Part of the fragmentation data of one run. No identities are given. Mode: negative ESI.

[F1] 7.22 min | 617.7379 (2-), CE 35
# Large [>20%]
265.130	266.133	283.140	284.143	609.733	610.233	619.239
# Small [<20%]
127.051	128.035	137.072	164.071	167.046	184.072	397.183	398.186	479.192	480.195	481.197

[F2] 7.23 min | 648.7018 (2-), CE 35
# Large [>20%]
178.293	265.130	283.140	397.183	523.109	621.684	622.184	630.689	631.190	639.694	648.699
# Small [<20%]
479.192	591.135	630.192	634.139	635.128	640.195	846.184

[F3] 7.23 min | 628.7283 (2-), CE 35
# Large [>20%]
265.130	266.133	283.140	284.143	397.183	501.174	502.177	620.223	620.723
# Small [<20%]
127.051	137.071	167.046	184.072	398.186	631.218	745.242	746.245	843.262

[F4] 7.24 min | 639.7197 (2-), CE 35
# Large [>20%]
265.129	283.140	639.717
# Small [<20%]
137.071	178.298	184.072	206.054	397.183	479.192	497.642	501.174	523.156	629.715	630.216	630.711	631.208	652.198	767.223

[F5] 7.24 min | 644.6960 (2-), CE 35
# Large [>20%]
265.129	283.140	622.195	644.693
# Small [<20%]
127.051	137.071	149.604	149.613	149.623	149.633	184.072	397.183	533.112	622.697	635.186	635.688	680.163	777.179

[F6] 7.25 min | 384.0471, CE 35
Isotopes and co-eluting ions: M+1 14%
# Large [>20%]
112.985	183.037	288.058	305.061	320.084
# Small [<20%]
68.995	132.865	136.909	143.025	156.012	169.878	182.029	197.873	254.056	268.052	276.058	277.065	321.087

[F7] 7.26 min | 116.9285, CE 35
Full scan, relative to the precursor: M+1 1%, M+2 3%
# Large [>20%]
99.925	116.928
# Small [<20%]
73.029

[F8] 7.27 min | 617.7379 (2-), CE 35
# Large [>20%]
265.130	283.140	608.731	609.225	617.735
# Small [<20%]
127.051	128.035	137.072	164.071	166.062	167.046	184.072	380.156	397.183	479.192	608.235	723.261	820.278

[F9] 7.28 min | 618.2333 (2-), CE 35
# Large [>20%]
265.130	283.140	609.226	609.725	618.231
# Small [<20%]
127.051	128.035	137.072	164.071	167.046	184.072	266.133	284.143	380.156	397.183	479.192	480.195	820.277

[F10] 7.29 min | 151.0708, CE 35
# Large [>20%]
86.051	88.066	92.026	106.077
# Small [<20%]
44.998	70.064	82.994	93.034	112.029	118.944	151.070

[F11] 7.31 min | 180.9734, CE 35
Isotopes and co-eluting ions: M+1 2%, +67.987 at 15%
# Large [>20%]
44.998	49.003	92.993
# Small [<20%]
66.998	68.995	68.998	90.904	92.919	94.993	104.995	112.985	136.983	161.125

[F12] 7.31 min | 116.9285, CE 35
# Large [>20%]
100.925
# Small [<20%]
47.907	54.925	61.918	73.029

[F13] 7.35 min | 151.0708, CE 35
# Large [>20%]
88.066	93.034	106.077
# Small [<20%]
86.051	107.050	151.070

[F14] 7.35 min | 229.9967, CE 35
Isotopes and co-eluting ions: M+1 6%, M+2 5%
# Large [>20%]
115.029	161.015	229.996
# Small [<20%]
57.975	78.991	114.022	135.012	141.009	147.019	161.989	162.023	178.018	209.990

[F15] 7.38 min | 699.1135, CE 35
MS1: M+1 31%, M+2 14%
# Large [>20%]
198.022	229.996	294.054
# Small [<20%]
134.060	209.990	382.068

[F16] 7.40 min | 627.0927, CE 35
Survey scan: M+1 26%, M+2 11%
# Large [>20%]
198.022	294.054
# Small [<20%]
100.915	126.923	134.060	200.018	200.846	295.056	296.051	304.712	407.967

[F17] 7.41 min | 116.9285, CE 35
# Large [>20%]
99.925	116.928
# Small [<20%]
73.029

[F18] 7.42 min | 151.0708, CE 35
# Large [>20%]
86.051	88.066	106.077
# Small [<20%]
43.994	44.998	90.999	93.034	140.993	151.070

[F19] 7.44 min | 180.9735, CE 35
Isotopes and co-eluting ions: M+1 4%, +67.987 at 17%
# Large [>20%]
44.998	49.003	92.993	136.983
# Small [<20%]
66.999	68.995	90.904	92.919	94.993	104.995	112.985	132.990

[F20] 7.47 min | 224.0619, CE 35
# Large [>20%]
96.960
# Small [<20%]
79.957	89.916	91.912	197.117	224.060

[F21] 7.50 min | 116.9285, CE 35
# Large [>20%]
99.925	116.928
# Small [<20%]
73.029

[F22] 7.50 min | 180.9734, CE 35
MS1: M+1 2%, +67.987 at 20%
# Large [>20%]
44.998	49.004	92.993
# Small [<20%]
66.998	68.995	68.998	90.904	92.919	94.993	104.995	112.985	132.990	136.983

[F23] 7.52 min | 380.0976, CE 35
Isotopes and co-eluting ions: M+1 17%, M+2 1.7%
# Large [>20%]
157.041

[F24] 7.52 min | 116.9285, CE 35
# Large [>20%]
100.925
# Small [<20%]
41.007	45.948	49.979	52.940	71.050	73.029	81.065

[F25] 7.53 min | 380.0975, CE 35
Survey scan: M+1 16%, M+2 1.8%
# Large [>20%]
157.041	158.044

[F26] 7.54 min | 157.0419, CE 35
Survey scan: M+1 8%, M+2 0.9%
# Large [>20%]
41.998
# Small [<20%]
43.019	58.993	89.024	157.041

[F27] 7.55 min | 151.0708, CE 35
# Large [>20%]
86.051	88.066	106.077
# Small [<20%]
50.899	59.007	61.971	90.998	107.050	114.873	141.153	151.070

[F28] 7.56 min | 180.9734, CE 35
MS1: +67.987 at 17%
# Large [>20%]
44.998	49.004	92.993
# Small [<20%]
66.999	68.995	90.904	92.919	94.993	104.996	112.985	136.983	140.996

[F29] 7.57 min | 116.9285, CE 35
# Large [>20%]
99.925	116.928
# Small [<20%]
73.029

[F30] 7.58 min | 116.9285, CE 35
# Large [>20%]
100.925
# Small [<20%]
40.991	48.016	73.029

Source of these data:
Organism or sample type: Homo sapiens
Mass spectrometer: Thermo Orbitrap Fusion Lumos Tribrid
Study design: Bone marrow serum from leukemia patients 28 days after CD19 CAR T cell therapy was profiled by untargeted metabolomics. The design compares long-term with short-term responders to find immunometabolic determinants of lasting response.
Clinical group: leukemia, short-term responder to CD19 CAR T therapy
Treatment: CD19 CAR T cell therapy
Method: reversed-phase negative
Time: day 28 after CAR T infusion
Material: bone marrow serum
Project: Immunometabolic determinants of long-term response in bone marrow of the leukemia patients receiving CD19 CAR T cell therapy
